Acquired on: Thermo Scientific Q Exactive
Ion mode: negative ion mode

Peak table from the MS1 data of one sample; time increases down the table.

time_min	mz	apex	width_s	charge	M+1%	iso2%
9.59	92.025	3.8e4	24	-	-	-
9.61	221.093	2.5e5	11	1	16	-
9.61	171.102	1.1e5	154	-	-	-
9.61	96.977	1.0e5	28	-	-	-
9.61	441.152	7.9e4	11	-	-	-
9.61	138.987	6.0e4	20	-	-	-
9.61	383.111	3.9e4	11	-	-	-
9.64	156.965	4.8e4	13	-	-	-
9.64	128.900	3.9e4	21	-	-	-
9.66	92.928	2.7e5	49	-	-	-
9.68	191.034	5.6e4	46	-	-	-
9.71	218.093	1.1e5	27	-	-	-
9.71	123.946	9.5e4	21	-	-	-
9.73	87.020	1.2e5	45	-	-	-
9.73	158.939	1.1e5	20	-	-	-
9.73	139.015	1.0e5	17	-	-	-
9.73	147.031	5.6e4	41	-	-	-
9.76	154.947	3.1e5	59	-	-	-
9.76	232.068	2.7e5	27	-	-	-
9.76	122.033	2.0e5	154	-	-	-
9.76	190.026	9.6e4	27	-	-	-
9.76	174.056	6.1e4	17	-	-	-
9.76	100.004	5.9e4	131	-	-	-
9.78	125.854	6.0e4	27	-	-	-
9.78	139.087	5.9e4	13	-	-	-
9.78	202.987	5.3e4	24	-	-	-
9.80	135.971	2.9e5	25	-	-	-
9.80	235.072	1.6e5	23	-	-	-
9.80	141.070	1.1e5	18	-	-	-
9.80	217.104	1.0e5	35	-	-	-
9.80	127.001	7.0e4	28	-	-	-
9.80	123.989	6.5e4	25	-	-	-
9.80	190.051	5.7e4	23	-	-	-
9.80	156.066	3.9e4	21	-	-	-
9.83	119.035	1.3e5	25	-	-	-
9.83	219.077	1.1e5	21	-	-	-
9.83	141.071	1.0e5	11	-	-	-
9.83	123.020	5.2e4	20	-	-	-
9.83	248.973	4.2e4	20	-	-	-
9.83	176.983	3.9e4	24	-	-	-
9.83	332.982	3.9e4	9	-	-	-
9.85	196.994	2.5e5	20	-	-	-
9.85	299.006	1.8e5	18	-	-	-
9.85	192.958	1.7e5	37	-	-	-
9.85	196.025	1.4e5	45	-	-	-
9.85	124.984	8.6e4	16	-	-	-
9.85	240.964	7.0e4	16	-	-	-
9.85	173.957	6.6e4	25	-	-	-
9.85	122.024	6.5e4	6	-	-	-
9.85	176.981	6.4e4	17	-	-	-
9.85	236.992	6.3e4	18	-	-	-
9.85	193.910	5.5e4	23	-	-	-
9.85	174.954	5.1e4	17	-	-	-
9.85	359.014	4.9e4	13	-	-	-
9.85	232.951	3.9e4	23	-	-	-
9.87	256.995	1.4e5	14	-	-	-
9.87	140.963	1.1e5	10	-	-	-
9.87	232.979	1.1e5	31	-	-	-
9.87	216.900	1.0e5	13	-	-	-
9.87	374.992	9.3e4	14	-	-	-
9.87	223.020	7.5e4	25	-	-	-
9.87	118.030	6.9e4	133	-	-	-
9.87	283.028	6.5e4	16	-	-	-
9.87	105.979	6.5e4	54	-	-	-
9.87	194.955	5.9e4	106	-	-	-
9.87	250.981	3.9e4	23	-	-	-
9.90	224.165	3.4e5	38	1	18	-
9.90	200.023	1.1e5	28	-	-	-
9.90	114.019	8.2e4	148	-	-	-
9.90	221.030	5.8e4	20	-	-	-
9.90	166.014	5.7e4	27	-	-	-
9.90	213.015	5.5e4	20	-	-	-
9.90	165.022	4.9e4	23	-	-	-
9.90	278.000	4.6e4	18	-	-	-
9.90	446.065	4.1e4	18	-	-	-
9.90	204.970	4.0e4	23	-	-	-
9.90	187.107	3.9e4	23	-	-	-
9.92	130.069	1.1e5	6	-	-	-
9.92	74.024	8.2e4	21	-	-	-
9.92	74.023	4.6e4	54	-	-	-
9.92	168.030	4.0e4	23	-	-	-
9.92	158.126	3.8e4	148	-	-	-
9.94	120.020	8.4e4	66	-	-	-
9.94	122.024	7.3e4	17	-	-	-
9.94	314.155	6.9e4	11	-	-	-
9.94	240.996	5.1e4	20	-	-	-
9.94	167.071	4.6e4	23	-	-	-
9.94	517.138	4.6e4	7	-	-	-
9.94	117.001	4.1e4	15	-	-	-
9.97	300.167	3.9e5	15	-	-	-
9.97	168.066	3.2e5	27	1	14	-
9.97	116.035	3.1e5	8	-	-	-
9.97	188.046	2.5e5	15	-	-	-
9.97	227.074	1.2e5	6	-	-	-
9.97	222.021	1.1e5	15	-	-	-
9.97	254.143	7.6e4	11	-	-	-
9.97	137.024	6.9e4	140	-	-	-
9.97	166.051	6.7e4	24	-	-	-
9.97	312.038	6.7e4	17	-	-	-
9.97	180.037	5.3e4	41	-	-	-
